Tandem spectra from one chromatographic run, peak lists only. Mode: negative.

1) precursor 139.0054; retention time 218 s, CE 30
96.9585=100% | 139.0056=26%

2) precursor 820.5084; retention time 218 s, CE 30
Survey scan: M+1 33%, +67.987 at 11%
152.9943=23% | 279.2321=100% | 279.2665=4% | 458.2674=8% | 738.5063=72%

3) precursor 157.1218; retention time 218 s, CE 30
93.0522=4% | 96.9750=5% | 98.9377=15% | 113.9246=60% | 153.0872=2% | 157.1218=100%

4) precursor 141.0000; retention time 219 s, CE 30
85.2323=100% | 117.8810=95% | 137.4982=82%

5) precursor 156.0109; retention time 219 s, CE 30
78.9717=2% | 79.9796=2% | 92.0489=49% | 156.0109=100%

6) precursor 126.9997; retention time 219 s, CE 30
76.9015=86% | 82.9139=92% | 82.9871=91% | 83.9558=85% | 85.0552=91% | 88.9837=100% | 108.9995=88% | 116.1062=88% | 121.1152=85% | 122.9884=98%

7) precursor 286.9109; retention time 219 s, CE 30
198.4890=6% | 214.9125=5% | 232.9235=100%

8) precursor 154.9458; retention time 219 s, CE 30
72.9916=1% | 102.0427=1% | 154.9458=100%

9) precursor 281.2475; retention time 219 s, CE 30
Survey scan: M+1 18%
281.2475=100%

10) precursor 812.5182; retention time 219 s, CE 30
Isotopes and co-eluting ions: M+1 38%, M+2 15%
78.8920=1% | 79.9559=1% | 96.9584=11% | 241.0023=1% | 326.2705=1% | 540.2842=1% | 812.5179=100%

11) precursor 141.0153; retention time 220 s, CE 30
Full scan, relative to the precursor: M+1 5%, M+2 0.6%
71.0123=91% | 80.9920=98% | 84.8824=95% | 86.0161=84% | 86.8913=83% | 92.9438=90% | 99.0645=98% | 101.1205=90% | 128.9566=100% | 131.9249=94%

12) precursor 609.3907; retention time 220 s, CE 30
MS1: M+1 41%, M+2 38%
197.0833=100% | 197.1046=58% | 263.8885=28% | 447.9090=25%

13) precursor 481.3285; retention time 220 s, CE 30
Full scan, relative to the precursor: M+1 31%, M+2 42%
123.3620=54% | 180.7920=43% | 391.2310=100%

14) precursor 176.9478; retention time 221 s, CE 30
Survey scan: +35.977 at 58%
94.9788=6% | 156.9415=100% | 158.9372=9% | 176.9480=16%

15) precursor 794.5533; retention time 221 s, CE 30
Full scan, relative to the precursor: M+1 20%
74.0232=24% | 142.0328=4% | 203.0528=6% | 241.2080=4% | 510.4687=4% | 712.5504=100%

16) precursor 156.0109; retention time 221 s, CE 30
78.9716=2% | 79.9793=3% | 92.0489=49% | 156.0109=100%

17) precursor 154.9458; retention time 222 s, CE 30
72.9916=2% | 121.9105=1% | 154.9458=100%

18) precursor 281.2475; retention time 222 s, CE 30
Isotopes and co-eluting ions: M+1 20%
281.2476=100% | 281.3224=1%

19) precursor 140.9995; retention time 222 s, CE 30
86.6032=100% | 109.3521=87% | 113.5399=93%

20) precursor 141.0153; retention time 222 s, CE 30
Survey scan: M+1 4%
80.4637=49% | 84.5561=52% | 96.2907=47% | 104.3493=47% | 130.9400=51% | 138.9462=56% | 141.0189=100%

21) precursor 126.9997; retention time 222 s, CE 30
74.5566=100% | 75.0142=99%

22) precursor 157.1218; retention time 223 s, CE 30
75.0071=6% | 91.0280=3% | 93.0523=6% | 96.9746=5% | 98.9374=6% | 113.0954=4% | 113.9246=56% | 157.1219=100%

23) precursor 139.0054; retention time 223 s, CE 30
96.9585=100% | 139.0056=20%

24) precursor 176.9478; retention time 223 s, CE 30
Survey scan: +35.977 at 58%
94.9790=9% | 156.9414=100% | 158.9366=9% | 176.9479=18%

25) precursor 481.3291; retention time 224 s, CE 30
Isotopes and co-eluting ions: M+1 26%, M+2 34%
75.0540=22% | 123.1387=25% | 203.0617=22% | 391.2334=100%

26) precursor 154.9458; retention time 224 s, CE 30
72.9913=1% | 154.9458=100%

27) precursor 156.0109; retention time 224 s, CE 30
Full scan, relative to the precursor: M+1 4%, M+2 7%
78.9718=2% | 79.9796=4% | 92.0489=47% | 156.0109=100%

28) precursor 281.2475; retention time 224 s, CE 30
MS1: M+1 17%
201.2074=1% | 281.2474=100%

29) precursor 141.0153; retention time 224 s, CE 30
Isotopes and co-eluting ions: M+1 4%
70.8360=100% | 89.2461=98%

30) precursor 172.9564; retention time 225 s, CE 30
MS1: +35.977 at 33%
154.9457=100% | 172.9564=21%

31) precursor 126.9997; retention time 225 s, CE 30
111.0411=90% | 121.0627=100%

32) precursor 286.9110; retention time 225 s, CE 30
232.8970=3% | 232.9235=100%

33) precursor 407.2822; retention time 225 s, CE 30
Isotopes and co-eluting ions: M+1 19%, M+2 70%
311.2945=100%

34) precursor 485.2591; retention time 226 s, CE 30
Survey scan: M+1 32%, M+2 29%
154.9458=74% | 172.9564=100% | 311.2941=18%

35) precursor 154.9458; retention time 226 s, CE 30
72.9915=1% | 154.9458=100%

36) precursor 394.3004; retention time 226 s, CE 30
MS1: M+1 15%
311.2947=11% | 312.2979=100% | 394.3004=25%

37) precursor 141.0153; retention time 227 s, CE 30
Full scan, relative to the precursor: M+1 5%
80.9665=91% | 112.1022=100%

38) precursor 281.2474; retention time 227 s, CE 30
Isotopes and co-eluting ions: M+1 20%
208.1548=1% | 281.2475=100%

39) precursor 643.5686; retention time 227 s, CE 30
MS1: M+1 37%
311.2945=100%

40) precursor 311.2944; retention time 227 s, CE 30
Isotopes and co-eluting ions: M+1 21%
77.8215=1% | 311.2944=100%

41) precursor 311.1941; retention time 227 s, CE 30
77.8215=100%

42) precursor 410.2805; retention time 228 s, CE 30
311.2944=27% | 312.2976=100% | 392.2376=4%

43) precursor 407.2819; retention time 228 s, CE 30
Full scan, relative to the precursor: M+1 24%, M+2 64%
311.2945=100%

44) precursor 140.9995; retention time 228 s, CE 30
86.9541=100% | 119.9011=100%

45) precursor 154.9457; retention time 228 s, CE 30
72.9914=1% | 154.9457=100%

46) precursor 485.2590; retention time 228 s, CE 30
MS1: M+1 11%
154.9457=65% | 172.9564=100% | 311.2941=13%

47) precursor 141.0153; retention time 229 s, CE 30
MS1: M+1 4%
70.4297=100% | 71.9117=90% | 85.3116=87% | 101.3714=92% | 111.6542=82% | 141.0189=89%

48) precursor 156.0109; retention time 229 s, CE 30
79.9796=2% | 92.0490=43% | 156.0109=100%

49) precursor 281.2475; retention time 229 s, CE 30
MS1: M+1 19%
281.2475=100%

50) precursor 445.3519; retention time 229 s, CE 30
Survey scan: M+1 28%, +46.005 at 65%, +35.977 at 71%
84.0074=4% | 203.0698=5% | 313.2551=8% | 331.2661=21% | 379.3050=4% | 445.3520=100%

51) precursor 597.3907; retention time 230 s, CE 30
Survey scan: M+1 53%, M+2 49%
98.8649=71% | 130.9713=76% | 202.2455=100% | 215.1055=91% | 257.7874=78%

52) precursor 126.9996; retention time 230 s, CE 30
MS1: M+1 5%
126.9035=100%

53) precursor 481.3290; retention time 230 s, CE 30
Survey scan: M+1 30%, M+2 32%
74.9097=23% | 90.9105=22% | 203.0595=26% | 242.9084=27% | 391.2339=100%

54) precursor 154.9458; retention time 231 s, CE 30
95.7954=1% | 154.9458=100%

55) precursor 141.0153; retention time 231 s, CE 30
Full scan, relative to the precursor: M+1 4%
70.5023=72% | 94.5767=76% | 108.2788=100%

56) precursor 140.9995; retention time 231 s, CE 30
74.9255=100% | 80.7837=88% | 97.3923=93% | 129.2364=88% | 130.1884=86% | 135.7481=91%

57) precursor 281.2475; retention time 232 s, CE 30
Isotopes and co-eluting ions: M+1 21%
201.2127=1% | 281.2475=100%

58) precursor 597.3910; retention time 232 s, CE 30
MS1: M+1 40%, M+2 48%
146.0310=89% | 203.8796=100% | 227.9124=90% | 250.0042=83% | 472.4803=81%

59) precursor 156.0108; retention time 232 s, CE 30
78.9717=2% | 79.9795=1% | 92.0490=45% | 156.0109=100%

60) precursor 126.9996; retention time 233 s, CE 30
83.5833=100%

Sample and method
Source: Homo sapiens
Mass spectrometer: Thermo Q Exactive Plus Orbitrap
Study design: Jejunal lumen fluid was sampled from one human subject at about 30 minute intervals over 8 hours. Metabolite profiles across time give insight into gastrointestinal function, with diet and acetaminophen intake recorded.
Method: CSH, negative mode
Time: time point 15
Material: jejunum lumen supernatant
Sample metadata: factor: Time point 15
Study: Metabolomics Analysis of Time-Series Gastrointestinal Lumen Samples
